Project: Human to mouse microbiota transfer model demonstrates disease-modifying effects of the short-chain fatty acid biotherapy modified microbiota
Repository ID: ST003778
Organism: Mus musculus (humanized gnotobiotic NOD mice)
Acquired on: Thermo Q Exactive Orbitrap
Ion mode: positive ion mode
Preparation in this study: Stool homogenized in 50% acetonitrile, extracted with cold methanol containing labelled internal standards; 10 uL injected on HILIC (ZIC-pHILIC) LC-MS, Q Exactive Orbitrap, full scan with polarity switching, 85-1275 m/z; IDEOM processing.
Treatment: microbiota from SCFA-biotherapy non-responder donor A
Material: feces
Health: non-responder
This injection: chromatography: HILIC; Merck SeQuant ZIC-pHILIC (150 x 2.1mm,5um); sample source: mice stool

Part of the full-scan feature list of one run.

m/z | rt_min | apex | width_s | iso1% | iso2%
368.1702 | 7.63 | 4.4e6 | 5 | - | -
398.1440 | 7.63 | 4.0e6 | 104 | - | -
308.1122 | 7.63 | 3.4e6 | 40 | - | -
366.1552 | 7.63 | 3.2e6 | 10 | - | -
323.1239 | 7.63 | 3.1e6 | 6 | - | -
336.1437 | 7.63 | 2.9e6 | 8 | - | -
290.1391 | 7.63 | 2.6e6 | 7 | - | -
337.1400 | 7.63 | 2.6e6 | 11 | - | -
321.1447 | 7.63 | 2.6e6 | 20 | - | -
338.1606 | 7.63 | 2.5e6 | 5 | - | -
310.1650 | 7.63 | 2.4e6 | 5 | - | -
266.1393 | 7.63 | 2.4e6 | 11 | - | -
302.3061 | 7.63 | 2.3e6 | 11 | - | -
307.1661 | 7.63 | 2.3e6 | 5 | - | -
477.1418 | 7.63 | 2.2e6 | 5 | - | -
421.1626 | 7.63 | 2.2e6 | 5 | - | -
356.1706 | 7.63 | 2.2e6 | 7 | - | -
124.0760 | 7.63 | 2.1e6 | 8 | - | -
305.1502 | 7.63 | 2.0e6 | 12 | - | -
405.1662 | 7.63 | 2.0e6 | 16 | - | -
293.1500 | 7.63 | 1.9e6 | 12 | - | -
316.1186 | 7.63 | 1.9e6 | 9 | - | -
394.1502 | 7.63 | 1.8e6 | 14 | - | -
426.1766 | 7.63 | 1.7e6 | 12 | - | -
292.1548 | 7.63 | 1.7e6 | 5 | - | -
268.1302 | 7.63 | 1.6e6 | 8 | - | -
361.1743 | 7.63 | 1.6e6 | 5 | - | -
367.1868 | 7.63 | 1.4e6 | 20 | - | -
466.1722 | 7.63 | 1.3e6 | 9 | - | -
238.1290 | 7.63 | 1.2e6 | 5 | - | -
390.1758 | 7.63 | 1.2e6 | 13 | - | -
359.1606 | 7.63 | 1.2e6 | 5 | - | -
266.1247 | 7.65 | 5.2e6 | 5 | - | -
326.2696 | 7.65 | 5.0e6 | 5 | - | -
397.1130 | 7.65 | 4.9e6 | 58 | - | -
337.1759 | 7.65 | 4.5e6 | 5 | - | -
595.3501 | 7.65 | 4.5e6 | 5 | - | -
296.1485 | 7.65 | 4.3e6 | 6 | - | -
278.1387 | 7.65 | 4.2e6 | 5 | - | -
258.1456 | 7.65 | 4.1e6 | 6 | - | -
